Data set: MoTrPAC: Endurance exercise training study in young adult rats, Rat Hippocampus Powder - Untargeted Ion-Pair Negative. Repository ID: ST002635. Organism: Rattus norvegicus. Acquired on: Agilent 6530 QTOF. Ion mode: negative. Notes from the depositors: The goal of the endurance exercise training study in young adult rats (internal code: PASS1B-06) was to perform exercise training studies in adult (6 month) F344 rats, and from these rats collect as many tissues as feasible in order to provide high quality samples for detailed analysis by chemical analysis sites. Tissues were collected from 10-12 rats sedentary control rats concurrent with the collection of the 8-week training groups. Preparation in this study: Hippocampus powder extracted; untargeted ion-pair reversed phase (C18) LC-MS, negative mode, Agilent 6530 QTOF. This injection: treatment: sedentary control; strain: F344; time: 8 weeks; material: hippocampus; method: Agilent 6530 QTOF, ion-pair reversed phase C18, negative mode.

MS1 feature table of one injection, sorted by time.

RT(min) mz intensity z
13.52 679.038 2.9e3 -
13.52 677.037 2.8e3 -
13.52 825.047 2.8e3 -
13.52 681.031 2.8e3 -
13.52 841.047 2.5e3 -
13.52 667.030 2.5e3 -
13.52 635.034 2.4e3 -
13.52 597.027 2.2e3 1
13.52 865.055 2.2e3 -
13.52 655.024 2.2e3 -
13.52 684.035 1.9e3 -
13.52 877.056 1.9e3 -
13.52 828.050 1.9e3 -
13.52 554.009 1.9e3 -
13.52 897.057 1.8e3 -
13.52 688.037 1.7e3 -
13.52 838.062 1.7e3 -
13.52 696.046 1.7e3 -
13.52 937.060 1.5e3 -
13.52 913.064 1.4e3 -
13.52 925.069 1.4e3 -
13.52 682.043 1.3e3 -
13.52 955.061 1.2e3 -
13.52 589.019 1.2e3 -
13.54 715.038 3.4e3 -
13.54 757.042 3.4e3 -
13.54 777.038 3.3e3 -
13.54 793.050 3.2e3 1
13.54 687.021 3.2e3 -
13.54 721.038 3.2e3 1
13.54 663.030 3.1e3 -
13.54 783.052 3.0e3 -
13.54 805.049 2.8e3 -
13.54 799.049 2.7e3 1
13.54 657.033 2.7e3 -
13.54 839.048 2.6e3 -
13.54 847.055 2.6e3 -
13.54 619.021 2.6e3 -
13.54 649.032 2.4e3 1
13.54 845.054 2.4e3 -
13.54 834.052 2.3e3 -
13.54 875.059 2.2e3 -
13.54 849.049 2.2e3 1
13.54 639.029 2.1e3 1
13.54 551.025 1.9e3 -
13.54 708.043 1.8e3 -
13.54 782.048 1.8e3 -
13.54 628.043 1.7e3 -
13.54 694.048 1.6e3 -
13.54 929.071 1.5e3 -
13.54 858.054 1.5e3 -
13.54 674.035 1.5e3 -
13.54 864.067 1.5e3 -
13.54 939.055 1.5e3 -
13.54 632.034 1.4e3 -
13.54 672.037 1.4e3 -
13.54 886.057 1.3e3 -
13.54 654.034 1.3e3 -
13.54 884.064 1.2e3 -
13.54 921.074 1.2e3 -
13.55 697.039 3.5e3 -
13.55 727.036 3.5e3 -
13.55 725.035 3.4e3 -
13.55 787.050 3.4e3 -
13.55 773.046 3.2e3 1
13.55 801.047 3.2e3 1
13.55 823.049 2.9e3 -
13.55 737.041 2.9e3 -
13.55 813.048 2.7e3 1
13.55 831.056 2.6e3 -
13.55 617.024 2.0e3 -
13.55 728.049 1.8e3 -
13.55 776.044 1.8e3 -
13.55 917.068 1.7e3 -
13.55 905.069 1.5e3 -
13.55 915.063 1.5e3 1
13.55 656.047 1.5e3 -
13.55 674.047 1.4e3 -
13.55 927.068 1.4e3 -
13.55 143.991 1.4e3 -
13.55 955.973 1.2e3 -
13.57 747.041 4.1e3 1
13.57 725.044 3.4e3 -
13.57 665.035 3.2e3 -
13.57 683.033 3.1e3 -
13.57 709.036 2.9e3 1
13.57 731.033 2.7e3 -
13.57 825.054 2.7e3 -
13.57 843.053 2.5e3 -
13.57 853.056 2.4e3 1
13.57 702.051 2.4e3 -
13.57 871.054 2.3e3 1
13.57 605.017 2.0e3 -
13.57 627.030 2.0e3 -
13.57 593.025 2.0e3 -
13.57 879.056 2.0e3 -
13.57 903.062 1.9e3 -
13.57 607.027 1.6e3 -
13.57 866.062 1.4e3 -
13.59 447.134 4.3e3 -
13.59 739.041 3.9e3 -
13.59 701.035 3.4e3 -
13.59 807.047 3.4e3 1
13.59 791.044 3.3e3 -
13.59 695.034 3.3e3 -
13.59 703.039 3.2e3 1
13.59 797.048 3.0e3 -
13.59 767.048 3.0e3 -
13.59 868.065 2.8e3 1
13.59 769.044 2.8e3 1
13.59 677.031 2.8e3 1
13.59 633.028 2.7e3 1
13.59 829.052 2.5e3 -
13.59 617.088 2.2e3 -
13.59 849.064 2.1e3 1
13.59 877.065 1.9e3 -
13.59 510.130 1.8e3 -
13.59 583.023 1.8e3 1
13.59 901.064 1.7e3 -
13.59 532.114 1.5e3 -
13.59 571.017 1.4e3 -
13.59 654.048 1.3e3 -
13.59 642.036 1.3e3 -
13.59 961.066 1.2e3 -
13.60 743.043 3.8e3 -
13.60 753.048 3.5e3 1
13.60 713.034 3.4e3 -
13.60 1166.695 3.4e3 -
13.60 779.046 3.2e3 -
13.60 835.052 3.1e3 1
13.60 803.050 3.0e3 1
13.60 719.036 3.0e3 1
13.60 817.058 2.9e3 -
13.60 637.025 2.7e3 -
13.60 685.031 2.5e3 -
13.60 112.986 2.3e3 -
13.60 883.064 2.2e3 -
13.60 744.037 2.2e3 -
13.60 653.031 2.2e3 -
13.60 231.944 2.2e3 -
13.60 881.055 2.2e3 -
13.60 840.056 2.1e3 -
13.60 734.051 1.8e3 -
13.60 788.052 1.8e3 -
13.60 682.032 1.7e3 -
13.60 852.050 1.7e3 -
13.60 810.054 1.7e3 -
13.60 923.067 1.3e3 -
13.62 733.037 3.6e3 -
13.62 707.040 3.5e3 -
13.62 761.041 3.2e3 -
13.62 811.047 3.0e3 -
13.62 691.031 2.8e3 -
13.62 781.050 2.6e3 -
13.62 874.057 2.2e3 -
13.62 784.053 2.1e3 -
13.62 623.028 2.1e3 -
13.62 758.038 2.0e3 -
13.62 887.059 2.0e3 -
13.62 615.021 1.9e3 1
13.62 680.038 1.7e3 -
13.62 666.037 1.6e3 -
13.62 603.019 1.6e3 -
13.62 664.031 1.6e3 -
13.62 662.034 1.3e3 -
13.62 945.058 1.3e3 -
13.62 904.064 1.3e3 -
13.62 926.056 1.2e3 -
13.64 445.199 5.4e3 -
13.64 651.030 3.2e3 -
13.64 775.046 3.0e3 -
13.64 745.036 3.0e3 -
13.64 675.037 2.9e3 -
13.64 699.032 2.9e3 1
13.64 726.043 2.6e3 -
13.64 742.048 2.4e3 -
13.64 824.050 2.1e3 -
13.64 629.018 2.1e3 -
13.64 768.057 1.9e3 -
13.64 895.057 1.9e3 -
13.64 732.039 1.8e3 -
13.64 599.012 1.7e3 -
13.64 579.020 1.6e3 -
13.64 632.024 1.2e3 -
13.65 771.046 3.7e3 -
13.65 815.049 3.2e3 -
13.65 755.045 3.2e3 -
13.65 712.043 2.3e3 -
13.65 766.052 2.2e3 -
13.65 867.063 2.1e3 -
13.65 788.062 2.1e3 -
13.65 635.017 2.1e3 -
13.65 706.043 2.0e3 -
13.65 730.043 1.9e3 -
13.65 842.059 1.9e3 -
13.65 589.022 1.7e3 -
13.65 905.060 1.6e3 1
13.65 882.062 1.5e3 -
13.65 611.021 1.4e3 -
13.65 628.035 1.4e3 -
13.65 430.292 1.4e3 -
13.65 900.073 1.4e3 -
13.65 888.076 1.4e3 -
13.65 911.049 1.4e3 -
13.65 596.001 1.2e3 -
13.67 359.184 3.4e3 -
13.67 789.049 3.3e3 -
13.67 817.051 3.1e3 -
13.67 679.024 2.9e3 -
13.67 444.161 2.8e3 -
13.67 851.053 2.8e3 -
13.67 705.041 2.5e3 -
13.67 728.040 2.3e3 -
13.67 738.039 2.2e3 -
13.67 857.057 2.2e3 1
13.67 577.349 2.0e3 -
13.67 772.059 1.9e3 -
13.67 778.046 1.9e3 -
13.67 792.053 1.9e3 -
13.67 814.056 1.8e3 -
13.67 556.999 1.5e3 -
13.67 660.033 1.5e3 -
13.67 898.061 1.4e3 -
13.67 672.046 1.4e3 -
13.67 670.034 1.2e3 -
13.67 549.013 1.2e3 -
13.67 888.059 1.2e3 -
13.69 362.158 6.2e3 1
13.69 819.051 2.9e3 -
13.69 827.048 2.6e3 1
13.69 841.043 2.4e3 -
13.69 707.035 2.4e3 -
13.69 671.024 2.2e3 -
13.69 609.022 2.2e3 -
13.69 748.052 2.2e3 -
13.69 752.052 2.0e3 -
13.69 816.065 2.0e3 -
13.69 716.044 1.9e3 -
13.69 822.063 1.9e3 -
13.69 381.165 1.9e3 -
13.69 798.051 1.8e3 -
13.69 595.018 1.6e3 -
13.70 693.027 2.9e3 -
13.70 758.048 2.5e3 -
13.70 835.059 2.2e3 -
13.70 740.041 2.1e3 -
13.70 788.051 2.0e3 -
13.70 764.049 1.9e3 -
13.70 724.042 1.9e3 -
13.70 826.052 1.9e3 -
13.70 617.017 1.9e3 -
13.70 830.059 1.7e3 -
13.70 880.069 1.7e3 -
13.70 690.042 1.7e3 -
13.70 808.062 1.6e3 -
13.70 876.071 1.5e3 -
13.70 890.062 1.3e3 -
13.70 931.062 1.2e3 -
13.72 729.034 3.0e3 -
13.72 861.065 2.2e3 -
13.72 746.045 2.2e3 -
13.72 786.058 2.1e3 -
13.72 804.055 2.1e3 -
13.72 790.052 2.0e3 -
13.72 776.052 1.9e3 -
13.72 839.061 1.8e3 -
13.72 832.057 1.8e3 -
13.72 686.041 1.6e3 -
13.72 613.019 1.6e3 -
13.72 846.058 1.6e3 -
13.72 646.030 1.5e3 -
13.72 920.057 1.2e3 -
13.74 683.028 2.7e3 -
13.74 641.018 1.9e3 -
13.74 738.052 1.9e3 -
13.74 838.061 1.9e3 -
13.74 794.052 1.8e3 -
13.74 696.046 1.4e3 -
13.74 634.026 1.4e3 -
13.74 654.032 1.2e3 -
13.75 486.876 2.5e3 -
13.75 699.024 2.2e3 -
13.75 756.048 2.1e3 -
13.75 659.022 1.8e3 -
13.75 772.050 1.6e3 -
13.75 757.525 1.6e3 1
13.75 867.052 1.6e3 -
13.75 848.064 1.6e3 -
13.75 870.069 1.6e3 -
13.75 702.037 1.5e3 -
13.75 860.057 1.4e3 -
13.75 603.013 1.2e3 -
13.77 796.496 2.7e3 1
13.77 681.020 2.3e3 -
13.77 850.068 2.1e3 -
13.77 657.025 1.9e3 -
13.77 63.994 1.8e3 -
13.77 750.050 1.8e3 -
13.77 474.220 1.7e3 -
13.77 567.389 1.6e3 -
13.77 653.016 1.5e3 -
13.77 882.079 1.5e3 -
13.79 838.543 5.7e3 1
13.79 401.898 3.4e3 -
13.79 751.033 2.9e3 -
13.79 782.481 2.0e3 -
13.79 689.028 2.0e3 -
13.79 835.570 2.0e3 1
13.79 831.062 1.8e3 -
13.79 885.069 1.8e3 -
13.79 720.041 1.7e3 -
13.79 694.037 1.6e3 -
13.79 852.066 1.5e3 -
13.79 894.057 1.2e3 -
13.80 804.527 2.4e3 -
13.80 806.053 2.3e3 -
13.80 820.057 2.3e3 -
13.80 691.040 2.0e3 -
13.80 760.044 1.9e3 -
13.80 884.069 1.6e3 -
13.80 863.055 1.5e3 -
13.80 854.066 1.5e3 -
13.80 982.033 1.5e3 -
13.80 872.054 1.5e3 -
13.80 879.049 1.5e3 -
13.82 571.853 3.5e3 -
13.82 836.060 2.1e3 -
13.82 841.052 1.9e3 -
13.82 780.045 1.9e3 -
13.82 708.047 1.8e3 -
13.82 844.064 1.7e3 -
13.82 762.049 1.7e3 -
13.84 685.019 1.8e3 -
13.84 834.057 1.7e3 -
13.84 862.066 1.6e3 -
13.84 792.057 1.5e3 -
13.84 625.022 1.3e3 -
13.84 690.051 1.3e3 -
13.84 866.070 1.2e3 -
13.85 496.309 2.4e3 -
13.85 705.025 2.0e3 -
13.85 842.060 2.0e3 -
13.85 802.053 2.0e3 -
13.85 757.037 2.0e3 -
13.85 683.035 1.9e3 -
13.85 514.361 1.8e3 -
13.85 714.033 1.7e3 -
13.85 764.054 1.7e3 -
13.85 846.081 1.6e3 -
13.85 770.060 1.6e3 -
13.85 828.049 1.5e3 -
13.85 872.065 1.5e3 -
13.85 882.058 1.5e3 -
13.85 718.039 1.3e3 -
13.85 605.008 1.3e3 -
13.87 953.044 2.8e3 -
13.87 743.035 2.0e3 -
13.87 749.029 1.8e3 -
13.87 818.062 1.7e3 -
13.87 804.056 1.7e3 -
13.87 709.030 1.7e3 -
13.87 472.254 1.5e3 -
13.87 645.017 1.4e3 -
13.87 674.035 1.2e3 -
13.89 1123.004 1.8e3 -
13.89 287.122 1.7e3 -
13.89 768.050 1.6e3 -
13.89 800.053 1.6e3 -
13.89 655.010 1.4e3 -
13.89 143.991 1.3e3 -
13.89 1187.048 1.3e3 -
13.89 985.015 1.2e3 -
13.90 790.058 2.0e3 -
13.90 788.066 2.0e3 -
13.90 730.041 1.5e3 -
13.90 1117.049 1.4e3 -
13.90 680.033 1.4e3 -
13.92 765.033 1.9e3 -
13.92 426.261 1.4e3 -
13.94 727.030 1.9e3 -
13.94 820.068 1.5e3 -
13.94 954.058 1.2e3 -
13.95 840.046 1.7e3 -
13.95 915.122 1.6e3 -
13.95 830.148 1.5e3 -
13.95 778.040 1.3e3 -
13.95 1159.037 1.2e3 -
13.97 468.256 2.4e3 -
13.97 490.238 1.6e3 -
13.97 818.058 1.5e3 -
13.97 723.022 1.5e3 -
13.97 808.043 1.4e3 -
13.97 902.055 1.4e3 -
13.97 745.170 1.4e3 -
13.97 1173.064 1.3e3 -
13.99 411.250 5.0e3 -
13.99 401.337 1.5e3 -
13.99 1169.058 1.5e3 1
13.99 1000.096 1.4e3 -
13.99 897.038 1.3e3 -
